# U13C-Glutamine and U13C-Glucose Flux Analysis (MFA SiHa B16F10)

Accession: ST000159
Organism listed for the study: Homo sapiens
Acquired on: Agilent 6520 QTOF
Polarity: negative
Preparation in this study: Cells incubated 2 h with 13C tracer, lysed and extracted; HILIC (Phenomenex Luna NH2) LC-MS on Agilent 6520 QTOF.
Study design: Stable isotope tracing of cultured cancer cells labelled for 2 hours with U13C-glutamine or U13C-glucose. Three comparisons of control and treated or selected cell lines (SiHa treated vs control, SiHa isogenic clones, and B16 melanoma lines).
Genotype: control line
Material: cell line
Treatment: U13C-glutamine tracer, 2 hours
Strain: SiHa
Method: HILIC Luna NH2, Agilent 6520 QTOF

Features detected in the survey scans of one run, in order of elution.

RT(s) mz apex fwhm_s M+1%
1703 534.808 2.5e3 184 41
1703 490.802 1.2e3 84 -
1703 519.104 1.0e3 46 -
1704 361.190 1.2e3 28 -
1704 241.216 1.2e3 9 -
1704 304.168 1.1e3 30 -
1705 264.008 1.5e3 60 -
1705 318.148 1.4e3 109 -
1705 541.162 1.3e3 27 -
1706 447.267 1.5e3 13 -
1706 470.254 9.2e2 15 -
1706 430.971 8.9e2 77 -
1707 265.004 1.1e3 78 -
1707 448.260 1.0e3 31 -
1707 463.277 9.2e2 15 -
1708 430.245 9.0e2 14 -
1710 279.160 9.7e2 9 -
1711 414.872 2.1e3 100 -
1711 270.885 1.2e3 23 -
1711 353.857 9.1e2 74 -
1712 208.071 1.8e3 22 -
1712 265.293 9.8e2 31 -
1714 247.044 1.9e3 16 -
1714 535.808 1.2e3 86 -
1714 368.246 1.0e3 41 -
1714 404.231 8.9e2 22 -
1715 270.880 9.9e2 10 -
1715 466.125 9.9e2 8 -
1715 514.947 9.2e2 113 -
1715 440.870 9.0e2 16 -
1716 137.937 1.3e3 19 -
1716 171.140 1.0e3 11 -
1717 275.107 2.0e3 175 -
1717 489.292 1.1e3 28 -
1718 397.864 2.2e3 50 -
1718 241.217 1.6e3 83 -
1718 361.189 1.2e3 27 -
1719 195.032 1.5e3 23 -
1719 233.043 1.2e3 7 -
1719 312.986 1.1e3 13 -
1720 407.261 1.3e3 12 -
1720 261.128 1.1e3 53 -
1721 553.195 1.9e3 31 -
1721 312.902 1.1e3 26 -
1721 415.251 9.1e2 16 -
1722 393.289 2.5e3 41 -
1722 833.516 2.2e3 21 73
1722 602.235 1.9e3 37 -
1722 369.240 1.7e3 24 -
1722 661.200 1.1e3 46 -
1724 833.520 2.0e3 19 82
1724 447.260 1.3e3 11 -
1724 857.515 1.1e3 21 50
1724 554.198 9.9e2 11 -
1724 552.818 9.3e2 59 -
1724 313.256 8.9e2 10 -
1725 445.231 1.2e3 16 -
1726 397.864 2.7e3 89 -
1726 660.200 1.5e3 78 -
1726 442.134 9.4e2 20 -
1727 456.831 2.3e3 160 -
1727 883.534 2.2e3 22 -
1727 662.222 1.5e3 30 -
1727 334.144 1.1e3 160 -
1728 279.163 1.0e3 19 -
1729 199.170 1.2e3 76 -
1729 287.911 1.1e3 48 -
1729 263.101 8.9e2 13 -
1730 398.863 1.8e3 171 22
1730 475.295 9.0e2 20 -
1731 433.287 1.2e3 40 -
1731 884.535 1.1e3 25 -
1732 476.840 1.7e3 165 -
1732 173.076 1.2e3 175 -
1732 536.806 1.0e3 80 -
1733 156.945 2.8e3 7 -
1733 465.149 1.8e3 21 -
1734 171.140 9.7e2 22 -
1735 137.937 1.2e3 20 -
1735 261.125 9.2e2 11 -
1736 447.268 1.1e3 12 -
1736 209.933 9.9e2 47 -
1736 196.905 9.8e2 14 -
1737 364.889 1.5e3 113 -
1737 143.107 1.1e3 71 -
1737 354.855 9.9e2 52 -
1738 874.669 9.5e2 11 -
1739 473.291 1.1e3 11 -
1740 441.126 2.2e3 25 -
1740 294.889 1.6e3 71 -
1740 312.988 9.1e2 12 -
1742 249.030 1.6e3 17 -
1742 440.872 9.2e2 23 -
1743 416.267 1.0e3 37 -
1744 440.110 9.0e2 10 -
1745 334.141 1.1e3 7 -
1745 304.168 9.4e2 19 -
1745 434.971 9.0e2 82 -
1747 719.219 1.1e3 12 49
1748 659.199 2.9e3 80 -
1748 447.266 9.6e2 19 -
1748 311.904 9.5e2 18 -
1749 120.037 1.4e3 67 -
1749 195.033 1.3e3 49 -
1749 356.994 1.1e3 66 -
1749 312.898 1.0e3 11 -
1750 786.528 1.3e3 32 -
1750 760.514 1.3e3 26 -
1751 361.189 1.2e3 78 -
1752 194.938 2.3e3 10 -
1752 186.973 1.5e3 45 -
1753 291.100 1.0e3 19 -
1753 430.837 9.9e2 4 -
1753 265.292 9.1e2 8 -
1754 862.553 1.9e3 25 -
1754 279.161 9.7e2 9 -
1757 267.147 2.5e3 55 -
1757 268.152 1.1e3 77 -
1758 196.905 1.2e3 25 -
1758 673.250 9.8e2 49 -
1759 448.265 9.4e2 33 -
1759 209.067 9.0e2 17 -
1760 475.842 2.2e3 208 -
1760 264.007 1.4e3 51 -
1760 249.033 1.3e3 7 -
1760 366.887 9.9e2 24 -
1761 176.929 9.9e2 15 -
1763 911.562 9.4e2 24 -
1764 233.045 1.5e3 8 -
1764 287.913 1.0e3 26 -
1765 417.075 1.3e3 7 -
1765 265.004 1.1e3 12 -
1766 233.048 1.6e3 16 -
1766 311.901 1.0e3 44 -
1767 447.271 1.0e3 12 -
1768 770.569 1.1e3 102 -
1768 291.095 9.9e2 19 -
1770 872.680 1.1e3 7 -
1771 275.103 2.1e3 5 -
1772 291.100 1.1e3 10 -
1773 211.078 2.2e3 149 -
1774 193.055 1.9e3 102 -
1774 253.018 1.6e3 19 -
1774 312.989 9.3e2 15 -
1775 285.049 1.4e3 12 -
1775 726.573 1.1e3 31 -
1776 430.834 1.1e3 61 -
1777 193.054 1.7e3 34 -
1779 406.162 1.6e3 9 -
1779 330.989 9.3e2 33 -
1782 326.030 9.8e2 58 -
1783 746.556 1.4e3 67 -
1783 93.035 1.3e3 210 -
1783 440.114 9.8e2 14 -
1786 270.882 1.2e3 23 -
1787 143.109 9.7e2 24 -
1788 887.564 2.1e3 53 60
1788 465.147 1.5e3 28 -
1788 291.103 1.1e3 12 -
1788 209.071 9.7e2 11 -
1789 407.152 9.6e2 15 -
1793 863.564 2.8e3 25 -
1793 997.013 1.6e3 123 -
1793 287.908 8.9e2 12 -
1794 325.028 1.7e3 185 -
1795 176.929 9.1e2 21 -
1796 263.102 9.0e2 16 -
1796 196.994 8.9e2 20 -
1797 194.936 2.0e3 23 -
1797 249.030 1.7e3 51 -
1797 864.568 1.4e3 27 -
1798 247.044 2.8e3 85 -
1798 120.038 1.2e3 15 -
1800 845.625 1.1e3 41 -
1801 870.621 1.7e3 92 -
1801 233.044 1.6e3 9 -
1803 356.995 1.1e3 57 -
1803 958.971 1.0e3 109 -
1803 746.557 1.0e3 23 -
1804 186.973 1.4e3 11 -
1804 194.904 1.3e3 9 -
1804 847.640 1.3e3 18 -
1804 150.936 1.1e3 69 -
1804 790.546 1.0e3 10 -
1805 788.543 2.9e3 49 -
1805 535.808 9.9e2 41 -
1806 209.067 1.0e3 52 -
1807 171.138 9.4e2 20 -
1809 789.545 1.5e3 40 -
1809 409.237 1.2e3 13 -
1810 829.285 2.1e3 47 -
1810 253.020 1.6e3 26 -
1810 287.911 1.1e3 23 -
1811 794.311 2.2e3 56 66
1811 272.102 1.0e3 21 -
1812 844.605 2.2e3 86 -
1812 831.284 1.6e3 47 61
1812 274.880 1.3e3 110 -
1813 830.288 1.5e3 43 -
1814 764.555 1.0e3 20 -
1814 334.141 1.0e3 9 -
1814 790.553 9.0e2 48 -
1815 442.135 1.1e3 33 -
1816 291.100 1.1e3 18 -
1816 192.903 1.0e3 65 -
1818 435.084 2.6e3 5 -
1818 326.030 2.3e3 5 -
1818 253.019 1.6e3 96 -
1818 335.037 1.1e3 5 -
1818 329.094 1.1e3 14 -
1820 874.668 1.9e3 118 37
1821 465.148 1.6e3 12 -
1821 407.153 1.0e3 14 -
1822 196.903 9.9e2 32 -
1824 873.671 3.2e3 130 -
1824 249.029 1.8e3 11 -
1824 763.561 1.6e3 34 -
1824 761.578 1.4e3 25 -
1824 849.608 1.1e3 32 -
1825 287.912 1.1e3 44 -
1825 327.027 9.4e2 44 -
1826 436.972 1.4e3 7 -
1826 356.991 1.1e3 24 -
1828 177.038 1.6e3 9 -
1829 141.015 9.0e2 94 -
1830 291.100 1.1e3 4 -
1830 727.572 1.1e3 72 -
1831 436.966 1.0e3 4 37
1832 872.680 1.8e3 122 -
1832 356.995 1.1e3 110 -
1834 726.578 1.9e3 114 -
1834 195.033 1.2e3 47 -
1835 519.109 9.2e2 114 -
1836 871.685 2.9e3 127 -
1836 599.231 1.5e3 97 -
1836 291.103 1.0e3 7 -
1837 150.935 1.1e3 60 -
1839 845.638 9.7e2 23 -
1839 327.024 9.0e2 23 -
1840 270.882 1.1e3 67 -
1840 635.206 8.9e2 48 -
1841 389.307 1.6e3 130 -
1841 439.117 1.2e3 5 -
1841 364.888 1.1e3 136 -
1841 409.244 1.0e3 19 -
1841 356.991 1.0e3 10 -
1842 94.980 9.1e2 10 -
1843 209.068 1.0e3 19 -
1844 337.902 1.5e3 9 -
1846 291.095 9.2e2 11 -
1847 285.046 1.7e3 75 -
1848 214.914 1.0e3 34 -
1848 821.589 9.0e2 74 -
1849 442.137 1.1e3 41 -
1850 267.145 1.2e3 57 -
1850 463.322 1.1e3 13 -
1853 318.147 1.1e3 55 -
1855 822.586 1.3e3 123 47
1857 194.935 2.1e3 40 -
1857 465.154 1.6e3 24 -
1858 436.969 1.4e3 54 -
1859 143.107 1.1e3 96 -
1860 277.120 9.1e2 22 -
1861 294.886 9.4e2 6 -
1864 270.880 1.2e3 11 -
1864 463.326 1.1e3 28 -
1866 294.890 9.3e2 62 -
1866 196.903 8.9e2 7 -
1869 412.822 1.1e3 26 -
1870 195.034 9.1e2 42 -
1871 409.241 1.1e3 38 -
1873 327.030 9.3e2 22 -
1873 407.153 9.1e2 17 -
1874 141.014 9.0e2 16 -
1875 847.632 2.2e3 131 -
1876 465.157 1.6e3 22 -
1877 249.026 1.9e3 9 -
1880 354.852 1.0e3 5 -
1881 192.067 1.1e3 6 -
1882 442.136 1.1e3 30 -
1885 211.077 2.1e3 79 -
1886 439.112 1.4e3 60 -
1886 214.911 1.1e3 13 -
1886 272.102 9.0e2 45 -
1887 233.046 2.2e3 226 -
1887 157.123 1.7e3 214 -
1887 412.824 9.4e2 68 -
1888 285.047 1.7e3 47 -
1889 849.608 2.1e3 101 -
1890 255.233 2.4e3 44 -
1890 289.058 2.2e3 39 26
1890 267.144 1.0e3 34 -
1890 334.144 1.0e3 54 -
1890 212.078 9.9e2 20 -
1890 327.024 9.0e2 19 -
1894 275.106 2.1e3 224 -
1894 635.207 9.2e2 27 -
1895 274.053 1.0e3 11 -
1895 463.321 9.5e2 26 -
1895 294.887 9.3e2 17 -
1897 874.649 1.5e3 12 -
1897 872.657 1.2e3 61 -
1899 414.872 1.3e3 97 -
1901 874.642 1.4e3 7 46
1902 291.097 9.5e2 9 -
1904 722.513 1.2e3 33 -
1904 327.030 9.2e2 15 -
1907 258.920 2.6e3 59 -
1908 249.031 2.2e3 25 -
1908 267.149 1.1e3 16 -
1911 874.648 1.2e3 13 -
1911 150.934 1.1e3 19 -
1912 728.556 1.3e3 111 54
1912 409.239 9.1e2 29 -
1913 475.844 1.0e3 9 -
1913 439.112 1.0e3 10 -
1913 195.033 9.5e2 37 -
1913 327.021 9.0e2 14 -
1914 210.927 2.8e3 14 -
1915 274.882 9.9e2 6 -
1916 465.153 1.5e3 15 -
1916 253.017 1.3e3 8 -
1916 138.939 8.9e2 25 -
1917 318.148 1.0e3 40 -
1918 874.636 1.2e3 13 -
1919 291.101 1.1e3 18 -
1921 214.913 1.0e3 80 -
1925 177.040 1.8e3 138 -
1925 748.527 9.3e2 49 -
1925 476.837 9.3e2 45 -
1926 439.111 1.0e3 10 -
1927 289.059 2.1e3 91 33
1927 326.031 1.4e3 66 -
1928 306.075 1.5e3 68 -
1928 439.117 1.1e3 27 -
1928 209.069 9.3e2 10 -
1929 134.973 1.1e3 198 -
1930 790.558 1.2e3 55 -
1930 436.970 1.1e3 56 -
1930 395.863 1.1e3 9 -
1931 792.546 1.4e3 63 47
1931 209.066 9.6e2 29 -
1931 327.028 9.6e2 21 -
1932 177.043 1.5e3 7 -
1932 874.647 1.1e3 10 -
1933 253.017 1.1e3 15 -
1934 337.896 1.4e3 12 -
1934 267.146 9.0e2 67 -
1935 255.232 2.3e3 95 -
1935 192.903 1.1e3 147 -
1935 291.101 1.0e3 13 -
1937 443.130 1.5e3 265 -
1939 120.037 1.6e3 238 -
1939 212.076 9.2e2 77 -
1940 407.160 9.0e2 8 -
1941 635.210 1.0e3 46 49
1941 356.993 9.1e2 16 -
1942 285.047 1.7e3 43 -
1942 287.911 9.8e2 126 -
1943 192.069 1.3e3 102 -
1944 192.901 9.8e2 12 -
1944 439.111 9.7e2 6 -
1944 176.982 9.2e2 23 -
1945 253.020 1.7e3 31 -
1946 395.865 9.6e2 12 -
1947 816.575 1.1e3 37 -
1947 442.139 1.0e3 10 -
1949 177.041 1.6e3 30 -
1949 329.093 9.6e2 32 -
1950 334.143 1.1e3 138 -
1950 209.068 1.0e3 28 -
1950 318.148 1.0e3 122 -
1951 874.638 9.7e2 24 -
1952 291.101 1.0e3 9 -
1954 439.112 1.1e3 37 40
1954 171.138 1.0e3 89 -
1955 249.033 1.9e3 12 -
1955 398.864 9.2e2 26 -
1957 337.896 1.4e3 12 -
1957 274.054 9.6e2 17 -
1959 414.877 9.2e2 6 -
1960 325.028 2.0e3 88 -
1961 193.054 2.3e3 98 -
1961 338.900 9.6e2 18 -
1962 261.056 1.1e3 56 -
1963 270.882 1.3e3 67 -
1966 194.937 2.2e3 115 -
1966 345.090 9.0e2 15 -
1966 414.872 8.9e2 30 -
1967 177.040 1.7e3 35 -
1967 176.983 9.5e2 58 -
1968 253.019 1.5e3 16 -
1968 475.840 9.6e2 78 -
1970 465.160 1.6e3 12 -
1971 209.068 1.2e3 28 -
1971 356.994 1.1e3 66 -
1972 233.925 1.9e3 10 -
1972 389.308 1.2e3 15 -
1973 874.638 1.0e3 33 -
1974 274.053 1.2e3 51 -
